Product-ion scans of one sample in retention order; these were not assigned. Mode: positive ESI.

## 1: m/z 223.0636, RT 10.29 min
107.086;3
121.101;2
123.081;2
131.086;1
135.117;1
139.969;6
145.102;2
149.023;100
149.097;2
157.979;2
163.112;7
163.969;3
177.055;27
181.979;9
191.107;4
199.990;4
205.122;3
223.063;7

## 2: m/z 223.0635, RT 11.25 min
107.086;4
119.086;3
121.101;4
125.096;3
139.968;16
145.101;4
149.023;100
149.096;3
153.055;7
157.979;6
163.112;11
163.968;7
177.055;24
181.979;23
191.107;5
199.990;10
205.123;4
223.064;23

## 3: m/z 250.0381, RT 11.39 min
77.961;8
84.947;5
123.974;39
167.964;84
172.120;13
176.116;8
185.974;43
190.131;10
208.991;7
216.798;6
218.126;12
227.022;81
227.041;13
229.001;100
229.022;9
247.012;16

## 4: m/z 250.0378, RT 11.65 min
85.066;10
86.069;4
123.974;17
126.938;3
144.088;2
149.060;3
150.064;4
167.964;32
185.974;15
208.991;5
209.154;4
218.125;3
227.022;69
227.041;16
229.001;100
232.141;5
247.012;18
250.037;4

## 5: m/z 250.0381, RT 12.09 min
77.939;4
88.936;3
97.926;3
123.974;29
138.055;7
167.964;55
185.974;24
208.992;4
227.022;88
227.042;21
229.001;100
230.982;5
247.012;17
250.039;7

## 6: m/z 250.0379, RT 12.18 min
77.938;2
77.942;2
123.974;13
138.055;4
167.964;29
185.974;12
208.992;3
209.011;2
209.153;9
210.989;2
227.022;71
227.041;22
229.001;100
230.980;4
245.033;2
247.012;17
250.038;5

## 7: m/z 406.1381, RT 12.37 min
91.058;3
149.045;27
167.055;35
169.034;1
207.031;2
223.063;100
225.043;64
227.022;15
229.001;2
268.978;1
281.051;11
283.030;4
285.009;4
297.082;14
299.061;58
355.070;6
371.101;1

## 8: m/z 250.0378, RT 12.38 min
123.974;2
167.963;3
185.974;2
209.011;3
210.991;2
226.043;1
227.022;75
227.041;21
229.001;100
230.981;4
245.033;2
247.012;14
250.038;4

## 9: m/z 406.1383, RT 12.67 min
79.055;3
81.070;4
91.059;6
93.070;4
95.086;3
149.045;22
167.055;36
223.064;100
225.043;68
227.022;13
281.050;11
283.030;4
285.008;6
288.007;3
297.083;14
299.062;65
355.069;6
358.068;5

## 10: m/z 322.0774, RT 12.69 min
234.157;1
266.999;3
281.051;11
281.190;1
283.030;14
299.062;100

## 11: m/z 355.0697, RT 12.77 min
75.027;3
81.070;1
91.058;98
93.037;4
93.070;2
95.086;1
105.070;1
114.074;7
119.086;1
121.101;1
133.101;2
266.998;4
268.978;28
285.010;100
303.020;16
339.039;1
355.070;92

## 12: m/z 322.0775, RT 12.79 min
266.999;3
281.051;13
283.030;13
299.062;100

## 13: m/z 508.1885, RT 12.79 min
91.058;10
149.045;18
167.056;29
223.064;96
225.043;39
227.022;4
237.080;4
268.979;4
281.051;18
283.031;5
285.010;15
297.082;39
299.062;100
355.069;36
359.029;11
371.101;22
373.082;3
429.087;5

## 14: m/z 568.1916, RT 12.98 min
91.058;31
149.045;9
167.056;19
184.073;13
223.064;24
225.043;16
237.079;75
268.979;7
281.051;13
285.010;28
299.062;100
311.728;5
344.976;7
355.070;56
359.029;13
371.102;23
373.081;5
415.036;6

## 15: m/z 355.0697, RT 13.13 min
75.027;3
81.070;2
91.058;91
95.086;3
109.102;2
114.074;7
176.911;2
258.887;2
268.979;33
270.956;3
285.009;100
286.954;2
303.020;16
321.166;2
339.042;3
348.113;2
349.697;2
355.070;93

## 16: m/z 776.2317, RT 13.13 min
91.058;64
149.046;15
167.055;23
184.073;10
223.064;37
225.043;27
268.980;15
281.052;10
285.010;73
297.084;9
299.061;92
311.702;10
311.732;9
311.761;7
355.069;100
359.029;57
371.101;31
429.088;20

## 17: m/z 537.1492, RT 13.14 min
91.058;61
114.074;5
149.045;10
167.055;12
223.063;41
225.043;26
227.022;8
268.979;17
281.051;10
283.031;6
285.009;71
299.062;64
300.062;24
303.021;8
345.977;6
355.070;100
371.100;18
373.081;8

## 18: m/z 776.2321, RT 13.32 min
77.901;8
91.058;53
149.045;18
167.056;28
184.074;10
223.063;37
225.043;32
268.979;22
281.052;13
283.030;7
285.010;54
299.062;93
303.019;7
355.070;100
359.029;49
371.101;32
373.080;9
429.089;32

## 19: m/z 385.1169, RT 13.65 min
77.924;6
77.927;6
149.045;20
163.060;74
167.055;25
181.071;100
237.080;6
270.899;4
281.051;10
283.030;8
297.046;6
299.027;4
299.061;60
299.093;5
311.690;8
311.720;6
311.749;4
385.116;4

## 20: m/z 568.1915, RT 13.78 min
91.058;34
149.045;10
167.055;17
223.064;32
225.043;20
237.079;85
268.978;8
281.051;13
285.009;34
297.084;5
299.061;100
303.019;5
344.976;12
355.070;63
359.028;14
371.101;24
373.079;8
415.037;8

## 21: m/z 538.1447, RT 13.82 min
77.924;2
91.058;3
149.045;4
167.055;7
223.064;100
225.043;63
227.022;16
281.050;11
283.030;3
297.083;4
299.062;88
300.062;3
301.060;6
311.691;3
311.722;3
344.977;3
417.033;2
418.997;2

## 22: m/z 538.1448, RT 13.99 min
91.058;6
149.045;6
167.056;11
223.064;87
225.043;51
227.021;13
239.095;3
281.051;17
283.031;6
297.083;5
299.061;100
300.063;4
301.059;8
344.975;3
415.038;4
417.033;3
418.997;4
503.105;4

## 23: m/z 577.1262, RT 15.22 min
91.058;86
149.045;33
167.055;49
221.084;44
225.043;11
239.095;100
268.978;14
281.051;11
283.030;8
285.010;58
299.062;82
303.020;7
344.976;21
355.070;91
373.081;10
400.985;7
415.037;13
418.995;35

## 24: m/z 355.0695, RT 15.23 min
83.086;5
91.058;100
123.965;7
135.117;5
203.871;9
231.866;54
249.877;13
260.814;6
268.978;28
285.010;90
290.880;27
303.020;15
303.305;5
308.891;10
321.315;6
332.849;5
338.341;18
355.070;90

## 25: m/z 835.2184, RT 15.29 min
91.058;100
149.045;63
167.055;90
168.056;15
221.084;23
225.043;27
226.045;13
239.095;57
240.096;23
285.008;15
299.061;31
355.069;15
356.072;17
359.029;14
418.995;20
419.996;22
534.971;17
535.971;35

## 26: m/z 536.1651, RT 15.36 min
91.058;11
149.045;19
167.055;25
221.084;4
223.064;5
225.043;5
239.095;8
266.999;1
281.051;16
283.030;7
297.082;1
299.062;100
341.017;1
344.976;15
359.028;8
415.037;13
503.107;5

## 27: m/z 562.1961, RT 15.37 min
178.916;14
206.971;26
224.982;35
234.943;83
252.954;41
276.953;29
285.242;13
286.938;12
307.971;17
308.979;18
311.258;18
360.976;23
378.985;100
453.145;19
471.158;27
489.167;17
513.168;22
531.178;13

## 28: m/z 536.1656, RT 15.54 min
91.058;12
149.045;20
167.055;24
221.083;3
223.063;4
225.043;4
239.095;8
281.051;15
283.030;7
297.083;1
299.061;100
341.018;1
344.976;13
359.028;9
415.036;12
503.107;5
519.135;1

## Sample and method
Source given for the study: environmental samples
Acquired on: Q Exactive
Study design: Surface seawater dissolved organic matter extracts from the California Current Ecosystem were analysed by native electrospray mass spectrometry. Extracts were measured with and without addition of a metal mix to study metal-binding functional metabolomics.
Preparation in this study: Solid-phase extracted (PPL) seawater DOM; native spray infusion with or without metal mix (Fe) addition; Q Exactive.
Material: surface seawater DOM (PPL extract)
Treatment: metal mix added
Method: native electrospray, Q Exactive
Setting: California Current Ecosystem surface seawater
Study: CCE 2017 Functional Metabolomics II (Native Spray - Metal Addition)
